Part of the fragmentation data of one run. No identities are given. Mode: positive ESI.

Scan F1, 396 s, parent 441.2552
m/z = 104.946 | height = 169,
m/z = 188.982 | height = 160,
m/z = 198.010 | height = 198,
m/z = 210.944 | height = 158,
m/z = 213.917 | height = 154,
m/z = 216.132 | height = 178,
m/z = 245.050 | height = 158,
m/z = 282.252 | height = 156,
m/z = 315.128 | height = 200,
m/z = 316.122 | height = 234,
m/z = 357.143 | height = 160,
m/z = 371.174 | height = 169,
m/z = 383.285 | height = 189,
m/z = 394.744 | height = 163,
m/z = 438.201 | height = 310,
m/z = 439.209 | height = 632,
m/z = 439.463 | height = 167,
m/z = 441.253 | height = 1000

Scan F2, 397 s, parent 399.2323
m/z = 95.078 | height = 498,
m/z = 115.951 | height = 676,
m/z = 117.952 | height = 461,
m/z = 129.957 | height = 402,
m/z = 131.961 | height = 502,
m/z = 137.123 | height = 457,
m/z = 154.976 | height = 402,
m/z = 165.149 | height = 457,
m/z = 173.119 | height = 507,
m/z = 200.978 | height = 402,
m/z = 205.011 | height = 470,
m/z = 296.265 | height = 461,
m/z = 311.262 | height = 735,
m/z = 335.265 | height = 589,
m/z = 337.279 | height = 662,
m/z = 381.330 | height = 416,
m/z = 397.181 | height = 530,
m/z = 399.234 | height = 1000

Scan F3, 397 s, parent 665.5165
m/z = 109.091 | height = 186,
m/z = 115.077 | height = 1000,
m/z = 116.060 | height = 380,
m/z = 121.088 | height = 200,
m/z = 125.122 | height = 186,
m/z = 136.049 | height = 256,
m/z = 149.119 | height = 512,
m/z = 177.099 | height = 260,
m/z = 189.147 | height = 247,
m/z = 333.256 | height = 299,
m/z = 351.267 | height = 739,
m/z = 369.276 | height = 800,
m/z = 387.283 | height = 256,
m/z = 411.312 | height = 260,
m/z = 621.971 | height = 376,
m/z = 663.342 | height = 312,
m/z = 663.395 | height = 283,
m/z = 665.516 | height = 829

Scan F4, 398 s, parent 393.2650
m/z = 149.010 | height = 193,
m/z = 153.010 | height = 74,
m/z = 158.982 | height = 69,
m/z = 167.020 | height = 84,
m/z = 172.998 | height = 79,
m/z = 174.975 | height = 80,
m/z = 184.995 | height = 118,
m/z = 199.007 | height = 94,
m/z = 281.146 | height = 125,
m/z = 303.151 | height = 86,
m/z = 311.140 | height = 75,
m/z = 313.142 | height = 73,
m/z = 327.132 | height = 78,
m/z = 331.148 | height = 77,
m/z = 347.160 | height = 68,
m/z = 391.163 | height = 149,
m/z = 391.195 | height = 73,
m/z = 393.264 | height = 1000

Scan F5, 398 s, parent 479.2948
m/z = 95.077 | height = 45,
m/z = 123.135 | height = 44,
m/z = 133.078 | height = 47,
m/z = 162.892 | height = 49,
m/z = 171.064 | height = 41,
m/z = 198.030 | height = 41,
m/z = 209.124 | height = 46,
m/z = 251.063 | height = 42,
m/z = 254.268 | height = 59,
m/z = 284.993 | height = 46,
m/z = 315.131 | height = 43,
m/z = 345.221 | height = 78,
m/z = 441.259 | height = 77,
m/z = 460.713 | height = 45,
m/z = 476.398 | height = 48,
m/z = 477.239 | height = 106,
m/z = 477.271 | height = 54,
m/z = 479.295 | height = 1000

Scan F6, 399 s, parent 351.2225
m/z = 109.024 | height = 101,
m/z = 109.093 | height = 171,
m/z = 121.090 | height = 115,
m/z = 137.931 | height = 118,
m/z = 144.132 | height = 134,
m/z = 154.984 | height = 96,
m/z = 161.091 | height = 109,
m/z = 204.073 | height = 96,
m/z = 207.005 | height = 100,
m/z = 207.939 | height = 100,
m/z = 226.072 | height = 109,
m/z = 227.847 | height = 117,
m/z = 231.193 | height = 177,
m/z = 251.197 | height = 101,
m/z = 256.239 | height = 148,
m/z = 331.198 | height = 100,
m/z = 335.280 | height = 101,
m/z = 349.156 | height = 1000

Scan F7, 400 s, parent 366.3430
m/z = 107.078 | height = 419,
m/z = 121.094 | height = 791,
m/z = 123.113 | height = 436,
m/z = 133.091 | height = 395,
m/z = 135.105 | height = 453,
m/z = 149.012 | height = 395,
m/z = 150.018 | height = 523,
m/z = 156.125 | height = 616,
m/z = 170.138 | height = 395,
m/z = 174.978 | height = 419,
m/z = 178.992 | height = 727,
m/z = 195.060 | height = 436,
m/z = 209.061 | height = 477,
m/z = 227.883 | height = 395,
m/z = 261.256 | height = 442,
m/z = 268.235 | height = 721,
m/z = 321.188 | height = 756,
m/z = 324.299 | height = 1000

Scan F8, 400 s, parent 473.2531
m/z = 117.047 | height = 48,
m/z = 123.073 | height = 43,
m/z = 171.002 | height = 44,
m/z = 172.015 | height = 62,
m/z = 177.098 | height = 52,
m/z = 232.116 | height = 46,
m/z = 239.139 | height = 47,
m/z = 277.082 | height = 59,
m/z = 305.078 | height = 1000,
m/z = 307.079 | height = 81,
m/z = 327.191 | height = 81,
m/z = 334.243 | height = 44,
m/z = 342.201 | height = 47,
m/z = 471.219 | height = 47,
m/z = 471.285 | height = 77,
m/z = 471.329 | height = 73,
m/z = 471.432 | height = 54,
m/z = 473.252 | height = 455

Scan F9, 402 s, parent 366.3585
m/z = 111.074 | height = 285,
m/z = 136.129 | height = 345,
m/z = 137.126 | height = 285,
m/z = 139.115 | height = 268,
m/z = 140.009 | height = 272,
m/z = 142.121 | height = 488,
m/z = 145.121 | height = 272,
m/z = 149.127 | height = 337,
m/z = 154.111 | height = 268,
m/z = 162.088 | height = 281,
m/z = 163.140 | height = 386,
m/z = 233.211 | height = 345,
m/z = 300.993 | height = 272,
m/z = 324.313 | height = 402,
m/z = 344.769 | height = 264,
m/z = 347.152 | height = 463,
m/z = 349.335 | height = 297,
m/z = 366.358 | height = 1000

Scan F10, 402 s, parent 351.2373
m/z = 89.060 | height = 190,
m/z = 95.083 | height = 253,
m/z = 109.098 | height = 203,
m/z = 114.061 | height = 139,
m/z = 135.127 | height = 124,
m/z = 137.125 | height = 118,
m/z = 157.007 | height = 127,
m/z = 167.035 | height = 139,
m/z = 193.154 | height = 122,
m/z = 199.221 | height = 124,
m/z = 203.174 | height = 127,
m/z = 230.140 | height = 141,
m/z = 291.180 | height = 133,
m/z = 298.299 | height = 116,
m/z = 307.340 | height = 122,
m/z = 312.314 | height = 137,
m/z = 335.301 | height = 116,
m/z = 349.168 | height = 1000

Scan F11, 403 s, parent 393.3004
m/z = 116.975 | height = 209,
m/z = 126.969 | height = 112,
m/z = 130.999 | height = 110,
m/z = 149.024 | height = 378,
m/z = 158.997 | height = 220,
m/z = 170.997 | height = 189,
m/z = 173.010 | height = 172,
m/z = 174.988 | height = 158,
m/z = 184.985 | height = 204,
m/z = 185.010 | height = 158,
m/z = 199.003 | height = 109,
m/z = 239.108 | height = 132,
m/z = 281.175 | height = 157,
m/z = 313.170 | height = 131,
m/z = 331.177 | height = 137,
m/z = 391.198 | height = 140,
m/z = 391.234 | height = 108,
m/z = 393.300 | height = 1000

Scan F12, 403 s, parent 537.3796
m/z = 149.133 | height = 74,
m/z = 181.981 | height = 109,
m/z = 195.118 | height = 65,
m/z = 196.976 | height = 118,
m/z = 214.988 | height = 93,
m/z = 253.121 | height = 69,
m/z = 283.264 | height = 362,
m/z = 284.267 | height = 106,
m/z = 351.095 | height = 66,
m/z = 366.056 | height = 69,
m/z = 431.139 | height = 64,
m/z = 495.298 | height = 73,
m/z = 534.371 | height = 88,
m/z = 534.443 | height = 96,
m/z = 535.334 | height = 113,
m/z = 535.358 | height = 153,
m/z = 535.436 | height = 93,
m/z = 537.380 | height = 1000

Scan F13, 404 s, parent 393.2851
m/z = 115.962 | height = 122,
m/z = 130.996 | height = 78,
m/z = 149.021 | height = 300,
m/z = 154.999 | height = 80,
m/z = 158.989 | height = 119,
m/z = 167.029 | height = 90,
m/z = 170.990 | height = 123,
m/z = 174.005 | height = 91,
m/z = 174.983 | height = 119,
m/z = 181.046 | height = 78,
m/z = 183.029 | height = 85,
m/z = 184.979 | height = 141,
m/z = 187.017 | height = 78,
m/z = 189.000 | height = 88,
m/z = 243.085 | height = 83,
m/z = 281.160 | height = 135,
m/z = 391.183 | height = 90,
m/z = 393.284 | height = 1000

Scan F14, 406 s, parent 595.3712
m/z = 109.093 | height = 22,
m/z = 149.121 | height = 30,
m/z = 165.077 | height = 23,
m/z = 197.016 | height = 39,
m/z = 234.095 | height = 23,
m/z = 259.096 | height = 58,
m/z = 260.097 | height = 22,
m/z = 283.239 | height = 34,
m/z = 297.257 | height = 23,
m/z = 311.268 | height = 24,
m/z = 425.151 | height = 57,
m/z = 471.330 | height = 38,
m/z = 576.450 | height = 23,
m/z = 592.362 | height = 29,
m/z = 593.308 | height = 25,
m/z = 593.349 | height = 29,
m/z = 593.429 | height = 23,
m/z = 595.371 | height = 1000

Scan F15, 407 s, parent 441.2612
m/z = 141.089 | height = 35,
m/z = 142.967 | height = 38,
m/z = 155.006 | height = 35,
m/z = 168.992 | height = 40,
m/z = 170.992 | height = 77,
m/z = 175.138 | height = 35,
m/z = 177.152 | height = 36,
m/z = 188.967 | height = 38,
m/z = 207.125 | height = 35,
m/z = 228.165 | height = 45,
m/z = 269.134 | height = 56,
m/z = 277.096 | height = 51,
m/z = 311.284 | height = 36,
m/z = 315.134 | height = 197,
m/z = 349.144 | height = 36,
m/z = 352.282 | height = 36,
m/z = 438.473 | height = 70,
m/z = 441.262 | height = 1000

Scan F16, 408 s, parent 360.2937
m/z = 96.077 | height = 95,
m/z = 109.095 | height = 95,
m/z = 123.106 | height = 115,
m/z = 140.101 | height = 98,
m/z = 149.013 | height = 446,
m/z = 156.129 | height = 108,
m/z = 171.004 | height = 113,
m/z = 173.027 | height = 102,
m/z = 185.115 | height = 95,
m/z = 209.115 | height = 98,
m/z = 294.218 | height = 105,
m/z = 300.246 | height = 102,
m/z = 318.252 | height = 99,
m/z = 324.148 | height = 98,
m/z = 343.262 | height = 105,
m/z = 358.239 | height = 155,
m/z = 358.281 | height = 1000,
m/z = 360.295 | height = 106

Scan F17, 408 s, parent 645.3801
m/z = 339.200 | height = 1000,
m/z = 340.201 | height = 334,
m/z = 341.199 | height = 85,
m/z = 642.384 | height = 57,
m/z = 642.875 | height = 53,
m/z = 643.372 | height = 53,
m/z = 645.383 | height = 168

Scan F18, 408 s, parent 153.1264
m/z = 71.944 | height = 52,
m/z = 96.073 | height = 76,
m/z = 97.074 | height = 69,
m/z = 110.087 | height = 87,
m/z = 111.083 | height = 216,
m/z = 123.073 | height = 74,
m/z = 125.098 | height = 153,
m/z = 134.987 | height = 87,
m/z = 135.026 | height = 102,
m/z = 137.095 | height = 130,
m/z = 139.944 | height = 89,
m/z = 153.128 | height = 1000

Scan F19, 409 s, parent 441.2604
m/z = 121.100 | height = 85,
m/z = 133.087 | height = 123,
m/z = 135.107 | height = 86,
m/z = 141.062 | height = 79,
m/z = 151.089 | height = 79,
m/z = 188.044 | height = 77,
m/z = 188.999 | height = 97,
m/z = 213.147 | height = 78,
m/z = 213.187 | height = 87,
m/z = 277.048 | height = 99,
m/z = 315.130 | height = 304,
m/z = 323.200 | height = 85,
m/z = 399.279 | height = 80,
m/z = 438.464 | height = 155,
m/z = 439.204 | height = 101,
m/z = 439.295 | height = 154,
m/z = 439.320 | height = 89,
m/z = 441.260 | height = 1000

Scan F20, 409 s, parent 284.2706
m/z = 98.952 | height = 58,
m/z = 102.082 | height = 56,
m/z = 106.054 | height = 68,
m/z = 116.099 | height = 89,
m/z = 126.960 | height = 53,
m/z = 134.086 | height = 337,
m/z = 135.107 | height = 73,
m/z = 158.139 | height = 64,
m/z = 160.085 | height = 50,
m/z = 174.852 | height = 54,
m/z = 202.848 | height = 51,
m/z = 210.165 | height = 88,
m/z = 210.866 | height = 57,
m/z = 210.970 | height = 55,
m/z = 230.854 | height = 110,
m/z = 235.883 | height = 59,
m/z = 282.200 | height = 91,
m/z = 284.270 | height = 1000

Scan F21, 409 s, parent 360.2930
m/z = 109.096 | height = 98,
m/z = 117.055 | height = 110,
m/z = 123.950 | height = 93,
m/z = 130.031 | height = 119,
m/z = 132.161 | height = 101,
m/z = 137.101 | height = 89,
m/z = 146.109 | height = 95,
m/z = 149.012 | height = 298,
m/z = 150.072 | height = 90,
m/z = 151.140 | height = 105,
m/z = 170.991 | height = 90,
m/z = 196.127 | height = 113,
m/z = 230.137 | height = 136,
m/z = 275.091 | height = 113,
m/z = 289.227 | height = 98,
m/z = 342.247 | height = 134,
m/z = 358.282 | height = 1000,
m/z = 360.293 | height = 159

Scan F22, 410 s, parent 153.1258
m/z = 94.056 | height = 54,
m/z = 96.073 | height = 49,
m/z = 97.068 | height = 44,
m/z = 98.073 | height = 65,
m/z = 99.083 | height = 56,
m/z = 111.083 | height = 129,
m/z = 125.097 | height = 158,
m/z = 136.028 | height = 44,
m/z = 137.099 | height = 58,
m/z = 138.099 | height = 52,
m/z = 153.125 | height = 1000

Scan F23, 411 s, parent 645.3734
m/z = 107.077 | height = 45,
m/z = 310.280 | height = 40,
m/z = 338.310 | height = 41,
m/z = 339.197 | height = 1000,
m/z = 340.199 | height = 304,
m/z = 341.195 | height = 109,
m/z = 645.372 | height = 174

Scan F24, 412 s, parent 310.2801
m/z = 95.077 | height = 902,
m/z = 114.079 | height = 616,
m/z = 119.912 | height = 598,
m/z = 121.095 | height = 554,
m/z = 128.096 | height = 652,
m/z = 135.104 | height = 1000,
m/z = 144.123 | height = 581,
m/z = 148.072 | height = 598,
m/z = 149.087 | height = 688,
m/z = 153.114 | height = 544,
m/z = 181.158 | height = 616,
m/z = 212.187 | height = 562,
m/z = 218.849 | height = 598,
m/z = 219.184 | height = 562,
m/z = 238.239 | height = 607,
m/z = 242.132 | height = 544,
m/z = 308.281 | height = 786,
m/z = 310.277 | height = 732

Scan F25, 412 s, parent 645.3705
m/z = 339.195 | height = 1000,
m/z = 339.252 | height = 43,
m/z = 340.197 | height = 362,
m/z = 341.195 | height = 89,
m/z = 483.276 | height = 58,
m/z = 645.371 | height = 141

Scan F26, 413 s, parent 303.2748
m/z = 109.093 | height = 592,
m/z = 117.961 | height = 592,
m/z = 146.053 | height = 847,
m/z = 153.008 | height = 755,
m/z = 166.999 | height = 694,
m/z = 173.082 | height = 612,
m/z = 175.990 | height = 684,
m/z = 183.967 | height = 775,
m/z = 186.063 | height = 612,
m/z = 189.120 | height = 582,
m/z = 191.088 | height = 918,
m/z = 191.148 | height = 571,
m/z = 200.071 | height = 653,
m/z = 202.999 | height = 633,
m/z = 212.220 | height = 1000,
m/z = 259.174 | height = 653,
m/z = 269.952 | height = 796,
m/z = 303.276 | height = 633

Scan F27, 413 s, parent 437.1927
m/z = 97.090 | height = 37,
m/z = 98.965 | height = 39,
m/z = 116.976 | height = 38,
m/z = 149.006 | height = 78,
m/z = 153.121 | height = 44,
m/z = 156.883 | height = 35,
m/z = 159.071 | height = 38,
m/z = 166.951 | height = 53,
m/z = 180.066 | height = 37,
m/z = 183.073 | height = 63,
m/z = 195.107 | height = 62,
m/z = 285.153 | height = 38,
m/z = 369.258 | height = 38,
m/z = 394.262 | height = 44,
m/z = 435.177 | height = 99,
m/z = 435.210 | height = 62,
m/z = 435.255 | height = 35,
m/z = 437.193 | height = 1000

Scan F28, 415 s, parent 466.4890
m/z = 149.008 | height = 86,
m/z = 149.119 | height = 70,
m/z = 172.996 | height = 46,
m/z = 174.994 | height = 64,
m/z = 188.984 | height = 70,
m/z = 189.998 | height = 48,
m/z = 203.002 | height = 72,
m/z = 214.231 | height = 57,
m/z = 215.069 | height = 55,
m/z = 225.017 | height = 57,
m/z = 227.040 | height = 67,
m/z = 227.184 | height = 46,
m/z = 296.878 | height = 46,
m/z = 299.318 | height = 48,
m/z = 341.165 | height = 47,
m/z = 464.269 | height = 50,
m/z = 464.356 | height = 89,
m/z = 466.489 | height = 1000

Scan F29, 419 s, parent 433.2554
m/z = 164.970 | height = 392,
m/z = 165.970 | height = 126,
m/z = 178.984 | height = 1000,
m/z = 179.983 | height = 149,
m/z = 180.964 | height = 323,
m/z = 194.978 | height = 570,
m/z = 195.978 | height = 139,
m/z = 196.956 | height = 177,
m/z = 196.993 | height = 315,
m/z = 198.973 | height = 120,
m/z = 210.970 | height = 168,
m/z = 212.986 | height = 214,
m/z = 214.965 | height = 98,
m/z = 228.980 | height = 229,
m/z = 249.055 | height = 136,
m/z = 267.064 | height = 112,
m/z = 393.260 | height = 74,
m/z = 433.257 | height = 148

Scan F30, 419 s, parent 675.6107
m/z = 109.090 | height = 72,
m/z = 121.091 | height = 93,
m/z = 125.083 | height = 70,
m/z = 149.117 | height = 175,
m/z = 156.125 | height = 70,
m/z = 170.137 | height = 114,
m/z = 254.223 | height = 66,
m/z = 268.238 | height = 93,
m/z = 283.237 | height = 220,
m/z = 303.275 | height = 211,
m/z = 321.285 | height = 242,
m/z = 322.283 | height = 118,
m/z = 338.310 | height = 1000,
m/z = 338.363 | height = 72,
m/z = 339.310 | height = 260,
m/z = 340.319 | height = 159,
m/z = 673.369 | height = 94,
m/z = 673.429 | height = 76

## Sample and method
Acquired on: maXis
Study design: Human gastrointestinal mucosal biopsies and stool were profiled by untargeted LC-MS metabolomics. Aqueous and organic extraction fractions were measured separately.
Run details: run type: blank; method: organic extract, maXis
Study: Human dataset
Keywords: Human, Gastrointestinal tract
Accession: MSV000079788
